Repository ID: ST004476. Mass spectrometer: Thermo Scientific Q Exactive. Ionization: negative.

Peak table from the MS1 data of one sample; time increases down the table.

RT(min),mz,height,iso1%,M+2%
2.62,532.366,6.9e5,-,-
2.62,667.533,4.1e5,-,-
2.62,268.930,4.0e5,-,-
2.62,238.942,3.5e5,-,-
2.62,166.983,2.7e5,-,-
2.62,489.306,2.7e5,-,-
2.62,300.081,1.2e5,-,-
2.62,258.240,1.1e5,-,-
2.62,208.976,1.1e5,-,-
2.63,381.193,8.8e5,18,-
2.63,117.019,6.0e5,-,-
2.63,368.247,6.0e5,-,-
2.63,83.025,4.7e5,-,-
2.63,270.928,4.4e5,-,-
2.63,140.986,3.5e5,-,-
2.63,463.116,3.3e5,-,-
2.63,451.205,3.2e5,-,-
2.63,403.190,2.7e5,-,-
2.63,161.009,3.9e5,-,-
2.63,301.217,3.9e5,-,-
2.63,213.149,3.8e5,-,-
2.63,461.118,3.2e5,-,-
2.63,219.103,2.4e5,-,-
2.63,183.102,1.2e5,-,-
2.63,347.036,1.1e5,-,-
2.64,85.029,5.4e5,-,-
2.64,417.589,3.6e5,-,-
2.64,127.004,3.4e5,-,-
2.64,260.083,3.0e5,-,-
2.64,511.304,2.3e5,-,-
2.64,483.252,2.2e5,-,-
2.64,444.186,1.2e5,-,-
2.64,390.040,8.9e5,-,-
2.64,179.035,5.6e5,-,-
2.64,453.203,3.3e5,-,-
2.64,496.123,2.9e5,-,-
2.64,166.051,2.4e5,-,-
2.65,101.024,7.9e5,-,-
2.65,297.243,7.1e5,11,-
2.65,771.505,6.4e5,34,-
2.65,473.383,5.3e5,-,-
2.65,200.075,3.7e5,-,-
2.65,464.322,2.7e5,-,-
2.65,120.067,2.6e5,-,-
2.65,461.310,2.6e5,-,-
2.65,243.196,2.6e5,-,-
2.65,459.202,6.9e5,-,-
2.65,371.281,6.7e5,-,-
2.65,145.051,4.6e5,-,-
2.65,156.001,4.0e5,-,-
2.65,215.015,3.9e5,-,-
2.65,191.108,3.0e5,-,-
2.65,144.975,2.9e5,-,-
2.65,475.196,2.6e5,-,-
2.65,586.512,1.9e5,-,-
2.65,107.050,1.1e5,-,-
2.66,115.040,9.1e5,-,-
2.66,827.400,8.3e5,-,-
2.66,434.276,7.0e5,-,-
2.66,462.352,5.8e5,-,-
2.66,133.066,5.2e5,-,-
2.66,473.550,3.5e5,-,-
2.66,397.186,3.4e5,-,-
2.66,228.205,3.3e5,-,-
2.66,483.273,2.4e5,-,-
2.66,831.526,2.4e5,-,-
2.66,481.254,2.3e5,-,-
2.66,451.305,2.0e5,-,-
2.66,119.976,1.9e5,-,-
2.66,180.033,1.1e5,-,-
2.66,136.991,1.1e5,-,-
2.66,321.174,5.0e5,-,-
2.66,315.254,3.2e5,-,-
2.66,472.894,3.0e5,-,-
2.66,494.258,2.9e5,-,-
2.66,305.096,2.3e5,-,-
2.66,267.072,2.3e5,-,-
2.66,160.033,2.2e5,-,-
2.66,419.301,2.1e5,-,-
2.66,347.244,1.8e5,-,-
2.66,173.118,1.4e5,-,-
2.67,145.087,4.1e5,-,-
2.67,314.122,3.3e5,-,-
2.67,141.092,2.6e5,-,-
2.67,473.541,2.5e5,-,-
2.67,459.332,2.3e5,-,-
2.67,83.014,2.3e5,-,-
2.67,474.388,2.1e5,-,-
2.67,460.197,2.0e5,-,-
2.67,337.167,1.6e5,-,-
2.67,496.273,9.1e5,38,-
2.67,887.421,4.4e5,42,-
2.67,208.044,3.9e5,-,-
2.67,450.177,3.1e5,-,-
2.67,264.008,3.1e5,-,-
2.67,202.051,2.3e5,-,-
2.67,80.965,1.9e5,-,-
2.67,412.081,1.9e5,-,-
2.67,425.173,1.8e5,-,-
2.67,621.400,1.5e5,-,-
2.68,406.244,6.1e5,-,-
2.68,85.029,4.8e5,-,-
2.68,415.202,4.4e5,-,-
2.68,451.169,4.1e5,-,-
2.68,151.040,4.1e5,-,-
2.68,401.327,4.0e5,-,-
2.68,472.885,3.8e5,35,-
2.68,251.201,3.8e5,-,-
2.68,165.055,3.7e5,-,-
2.68,262.620,2.9e5,-,-
2.68,494.126,2.8e5,-,-
2.68,280.236,2.8e5,-,-
2.68,120.038,2.5e5,-,-
2.68,373.045,2.3e5,-,-
2.68,305.119,2.0e5,-,-
2.68,285.207,1.9e5,-,-
2.68,107.050,1.8e5,-,-
2.68,379.225,1.7e5,-,-
2.68,423.175,1.7e5,-,-
2.68,97.029,1.6e5,-,-
2.68,241.144,1.4e5,-,-
2.68,335.152,1.2e5,-,-
2.68,87.045,8.4e5,-,-
2.68,269.212,7.3e5,21,-
2.68,828.404,5.5e5,31,-
2.68,667.190,4.7e5,-,-
2.68,144.111,3.1e5,-,-
2.68,154.994,2.9e5,-,-
2.68,409.272,2.6e5,-,-
2.68,130.944,2.1e5,-,-
2.68,148.062,2.0e5,-,-
2.68,123.056,1.8e5,-,-
2.68,127.040,1.6e5,-,-
2.68,641.211,1.6e5,-,-
2.68,172.991,1.5e5,-,-
2.68,355.167,1.5e5,-,-
2.68,219.175,1.5e5,-,-
2.68,88.004,1.4e5,-,-
2.68,132.045,1.3e5,-,-
2.68,199.061,1.2e5,-,-
2.69,217.042,4.0e5,-,-
2.69,336.160,2.7e5,-,-
2.69,446.190,2.6e5,-,-
2.69,422.679,2.2e5,-,-
2.69,333.228,2.1e5,-,-
2.69,329.097,1.8e5,-,-
2.69,122.025,1.7e5,-,-
2.69,114.020,1.6e5,-,-
2.69,296.111,1.3e5,-,-
2.69,122.023,1.2e5,-,-
2.69,231.160,1.2e5,-,-
2.69,417.213,1.1e5,-,-
2.70,407.246,1.5e5,-,-
2.70,185.082,1.5e5,-,-
2.70,357.207,1.1e5,-,-
2.70,436.291,8.0e5,-,-
2.70,343.248,6.7e5,13,-
2.70,188.075,4.1e5,-,-
2.70,453.221,3.8e5,-,-
2.70,455.220,3.4e5,28,-
2.70,162.056,2.5e5,-,-
2.70,435.324,2.2e5,-,-
2.70,465.105,2.0e5,-,-
2.70,328.236,1.7e5,-,-
2.70,470.242,1.7e5,-,-
2.70,848.382,1.7e5,-,-
2.70,668.192,1.6e5,-,-
2.70,147.012,1.6e5,-,-
2.70,331.264,1.5e5,-,-
2.70,424.687,1.3e5,-,-
2.70,497.180,1.2e5,-,-
2.70,385.165,1.2e5,-,-
2.70,309.101,1.1e5,-,-
2.70,327.057,1.1e5,-,-
2.71,373.296,9.3e5,28,-
2.71,445.186,9.0e5,-,-
2.71,129.092,7.8e5,-,-
2.71,423.688,5.9e5,53,-
2.71,126.017,4.2e5,-,-
2.71,509.123,3.9e5,36,-
2.71,376.114,2.9e5,-,-
2.71,201.113,2.3e5,-,-
2.71,156.998,2.0e5,-,-
2.71,199.134,2.0e5,-,-
2.71,215.092,2.0e5,-,-
2.71,145.077,1.6e5,-,-
2.71,94.030,1.6e5,-,-
2.71,178.014,1.3e5,-,-
2.71,156.005,1.3e5,-,-
2.71,180.038,1.1e5,-,-
2.71,421.155,1.1e5,-,-
2.71,448.174,4.3e5,-,-
2.71,385.178,2.8e5,37,-
2.71,155.071,2.3e5,-,-
2.71,120.017,1.8e5,-,-
2.71,299.259,1.3e5,-,-
2.71,117.056,1.2e5,-,-
2.71,229.181,1.1e5,-,-
2.71,182.825,1.1e5,-,-
2.72,135.045,7.9e5,-,-
